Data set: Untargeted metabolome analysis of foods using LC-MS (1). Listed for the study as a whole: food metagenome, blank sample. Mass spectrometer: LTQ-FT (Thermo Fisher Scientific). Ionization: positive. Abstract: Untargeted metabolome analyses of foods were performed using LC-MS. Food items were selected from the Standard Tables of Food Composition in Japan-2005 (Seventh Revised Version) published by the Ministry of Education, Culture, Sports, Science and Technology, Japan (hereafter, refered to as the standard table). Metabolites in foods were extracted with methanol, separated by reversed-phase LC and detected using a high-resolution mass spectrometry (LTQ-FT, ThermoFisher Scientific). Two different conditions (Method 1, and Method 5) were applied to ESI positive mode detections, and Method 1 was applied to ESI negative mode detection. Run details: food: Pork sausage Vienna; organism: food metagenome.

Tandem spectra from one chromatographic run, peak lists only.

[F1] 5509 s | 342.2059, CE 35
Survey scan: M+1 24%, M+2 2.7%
229.1101	100

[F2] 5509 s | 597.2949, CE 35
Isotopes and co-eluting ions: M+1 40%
227.1152	13
260.2507	5
286.2523	26
312.1951	45
338.3492	6
399.1727	7
427.1623	11
475.4254	5
484.2529	20
512.2238	100

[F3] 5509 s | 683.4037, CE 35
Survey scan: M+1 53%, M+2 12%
229.0353	5
342.3121	100

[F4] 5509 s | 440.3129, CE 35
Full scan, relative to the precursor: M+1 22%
397.1655	28
422.2008	100

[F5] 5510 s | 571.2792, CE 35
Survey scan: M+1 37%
166.0009	9
251.2619	37
286.1906	17
338.2231	10
373.1615	9
401.2180	21
458.3202	11
486.3298	100
552.4687	18
553.3979	4

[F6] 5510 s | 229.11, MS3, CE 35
135.0639	6
148.9917	5
161.0030	68
171.0509	7
172.9703	11
187.1286	30
199.1320	100

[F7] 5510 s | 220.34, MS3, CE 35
112.0115	37
116.8876	100

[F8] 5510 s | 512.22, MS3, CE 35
260.1553	15
262.9781	6
277.0668	13
305.1939	11
312.4186	4
331.3461	7
335.7949	7
338.0623	10
359.2479	5
362.3715	6
364.2343	10
371.2714	13
385.1645	13
390.2520	31
399.2382	48
409.2081	9
427.1948	100
429.1437	5
468.2640	4
484.2613	90
494.3749	20

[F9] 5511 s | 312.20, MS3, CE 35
112.0076	11
164.0773	5
227.0493	100

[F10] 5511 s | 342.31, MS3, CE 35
229.1695	100

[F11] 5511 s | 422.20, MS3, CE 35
260.6756	6
266.4814	29
267.3831	58
268.4438	6
379.1407	100
380.3189	6

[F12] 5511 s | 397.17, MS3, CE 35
124.7491	6
140.9203	5
172.9873	12
205.1785	10
225.0527	20
299.2290	100

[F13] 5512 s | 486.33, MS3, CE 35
166.0056	6
310.2483	6
326.3146	5
336.2716	7
338.2821	32
350.3275	6
373.2552	45
401.2051	100
458.2757	34
468.3172	20

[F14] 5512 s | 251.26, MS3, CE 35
166.0383	100
168.1065	5

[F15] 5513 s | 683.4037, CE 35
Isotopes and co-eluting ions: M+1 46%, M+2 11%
229.0890	7
342.1925	100

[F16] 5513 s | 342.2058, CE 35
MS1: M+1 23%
229.1334	90
230.1977	100

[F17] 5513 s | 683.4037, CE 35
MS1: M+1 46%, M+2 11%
229.0579	6
230.1180	4
342.2567	100
343.2888	69
597.4186	6

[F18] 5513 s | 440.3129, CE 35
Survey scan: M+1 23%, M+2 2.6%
397.2880	32
421.4287	19
422.2393	100

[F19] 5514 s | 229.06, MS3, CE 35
134.9881	6
149.0227	6
161.0025	91
171.0923	7
173.0935	17
187.0368	26
199.0343	100

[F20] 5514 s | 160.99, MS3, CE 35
130.9775	100

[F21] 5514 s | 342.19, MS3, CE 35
229.0718	100

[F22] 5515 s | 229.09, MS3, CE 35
161.0294	74
172.9766	15
186.9458	21
199.0605	100

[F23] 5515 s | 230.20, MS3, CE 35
135.0755	4
150.0215	7
161.0099	55
162.0634	82
172.1135	6
174.1208	8
186.9499	6
188.0511	36
199.3255	7
200.1268	100

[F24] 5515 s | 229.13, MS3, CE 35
135.0328	7
161.0426	87
171.0835	10
173.0096	10
187.1130	26
199.1189	100

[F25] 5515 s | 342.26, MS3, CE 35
134.8271	9
229.1637	100
230.1619	6

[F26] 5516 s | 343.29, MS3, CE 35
167.2899	14
199.1839	13
229.1341	32
230.0670	100
307.1388	8

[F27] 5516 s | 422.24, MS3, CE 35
266.2822	19
267.3853	42
268.3116	9
379.3113	100
407.2260	6

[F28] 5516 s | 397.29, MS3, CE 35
141.0686	8
224.8879	5
299.1153	100

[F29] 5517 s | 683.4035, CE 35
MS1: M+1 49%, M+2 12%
229.1689	6
342.2016	100

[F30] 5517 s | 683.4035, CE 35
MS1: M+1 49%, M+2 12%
342.2715	100
343.3004	71
486.4514	5
571.2707	9
666.5271	5

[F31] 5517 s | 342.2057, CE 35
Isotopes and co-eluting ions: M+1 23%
229.0961	65
230.1384	100

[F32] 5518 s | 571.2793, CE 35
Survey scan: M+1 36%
166.0190	12
201.1104	4
251.1397	37
286.2341	13
338.1858	9
373.3127	7
401.2525	16
458.3851	12
468.2150	5
486.2914	100
552.4595	19
553.4217	4

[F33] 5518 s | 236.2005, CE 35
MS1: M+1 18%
78.9356	4
80.9886	4
85.9152	20
92.9604	5
94.9863	31
105.0244	7
109.0165	13
111.8872	17
133.0464	24
150.9881	100
208.1318	5
218.2293	5

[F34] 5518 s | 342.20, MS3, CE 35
229.1811	100

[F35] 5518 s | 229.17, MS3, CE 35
90.7381	5
143.0354	5
149.1893	5
160.9928	81
171.0836	15
173.0846	25
187.1887	20
199.1322	100

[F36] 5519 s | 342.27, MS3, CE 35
229.1678	100

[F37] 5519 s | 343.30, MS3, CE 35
160.9226	8
229.2970	52
230.1421	100
246.2285	7
269.3742	10

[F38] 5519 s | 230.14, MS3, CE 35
160.9820	38
162.0442	83
171.9865	5
174.0879	11
188.0903	32
198.5981	5
200.1340	100

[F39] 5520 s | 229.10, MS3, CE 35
135.0506	6
161.0083	100
171.1151	7
173.1738	16
187.1109	25
199.0487	98

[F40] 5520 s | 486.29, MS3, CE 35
225.1915	5
229.1721	8
298.0723	5
308.0747	7
319.2784	4
326.2986	5
336.2305	6
338.2568	45
345.0584	6
351.2807	5
364.1181	5
373.1971	39
383.2663	10
401.1053	100
403.3792	4
458.3710	43
468.4068	17

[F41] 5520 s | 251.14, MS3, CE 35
166.1170	100

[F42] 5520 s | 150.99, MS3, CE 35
79.0185	17
82.9483	11
92.9099	12
94.8952	100
105.1426	6
106.7099	7
108.9657	18
123.3845	12
133.0040	93

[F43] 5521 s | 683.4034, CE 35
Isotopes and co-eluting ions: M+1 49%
229.1496	6
342.2648	100
343.3268	4

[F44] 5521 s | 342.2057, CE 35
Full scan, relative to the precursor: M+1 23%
229.0828	60
230.1703	100

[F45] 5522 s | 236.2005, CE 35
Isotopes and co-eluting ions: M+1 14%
80.9660	5
85.9891	20
93.0445	6
94.8945	24
105.0037	5
108.9660	9
112.0627	15
123.0016	5
133.0859	17
151.0011	100
182.1977	5
208.2503	6

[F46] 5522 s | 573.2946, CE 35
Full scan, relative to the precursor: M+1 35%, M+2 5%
312.2188	13
366.2354	13
375.1143	7
403.1823	8
460.2419	100
470.2787	9
487.5108	18
488.2878	66

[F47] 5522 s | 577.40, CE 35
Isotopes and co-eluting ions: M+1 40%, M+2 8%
229.2035	5
236.2563	30
342.2498	100

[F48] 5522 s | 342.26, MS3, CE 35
229.1052	100
230.1561	10
268.0581	6

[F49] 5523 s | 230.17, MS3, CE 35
136.0970	8
160.9990	48
162.0780	64
172.0990	11
173.9805	10
186.9288	8
188.0534	22
199.4247	14
200.1206	100

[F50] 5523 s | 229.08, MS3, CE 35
135.0874	5
160.9901	100
170.9691	11
173.0411	21
180.9258	7
187.0852	40
199.1096	74

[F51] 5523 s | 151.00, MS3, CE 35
57.0109	12
69.0618	15
90.8939	9
93.0186	36
94.9804	100
105.0536	18
107.0827	20
108.9537	12
132.9390	73

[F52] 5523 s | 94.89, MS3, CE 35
66.6033	100

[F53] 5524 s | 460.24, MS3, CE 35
225.1521	6
227.1909	7
253.1742	7
260.1845	36
286.0974	7
298.3275	8
312.3132	100
333.1805	9
338.3550	20
347.1463	34
375.2429	58

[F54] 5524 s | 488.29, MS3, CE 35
203.0387	5
239.1047	7
260.0179	7
312.2710	10
340.3940	6
366.2983	22
375.2849	31
385.1116	10
403.2221	100
460.4150	77
470.2751	58

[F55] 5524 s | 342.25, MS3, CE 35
229.1083	100

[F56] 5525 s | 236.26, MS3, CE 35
80.9861	12
82.9160	10
83.9746	13
85.9378	21
94.6528	28
104.9696	5
111.7893	5
133.1255	5
151.0221	100
153.8820	6
194.0866	13
208.2896	8
218.0524	6

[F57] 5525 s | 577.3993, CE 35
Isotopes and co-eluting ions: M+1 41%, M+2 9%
229.1455	4
236.2244	30
342.2516	100

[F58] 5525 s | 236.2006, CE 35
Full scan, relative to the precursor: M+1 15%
80.8737	5
85.9203	18
94.9023	26
108.9693	10
111.8982	9
122.9757	6
133.1014	15
150.9972	100
208.2244	7

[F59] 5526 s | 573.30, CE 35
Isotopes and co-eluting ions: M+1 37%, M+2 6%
312.2070	15
366.1868	10
375.2354	5
403.3187	8
460.2808	100
461.3651	4
470.2181	14
488.1901	78

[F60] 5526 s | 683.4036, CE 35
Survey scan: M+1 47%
228.9917	5
342.3615	35
343.3090	100
344.3323	55
398.1904	6
535.2128	8
641.3570	9
667.6291	10

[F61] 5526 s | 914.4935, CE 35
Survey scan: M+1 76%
375.0528	96
491.2559	100
567.5200	35
573.6734	64
683.7332	62
687.8369	25
761.4856	77
850.9425	63
855.7789	65
870.3487	20
871.6403	48

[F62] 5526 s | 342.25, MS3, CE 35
229.1767	100

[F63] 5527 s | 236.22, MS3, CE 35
80.9779	18
86.1198	17
112.0512	27
122.8416	9
131.2774	14
133.3108	6
151.0478	100
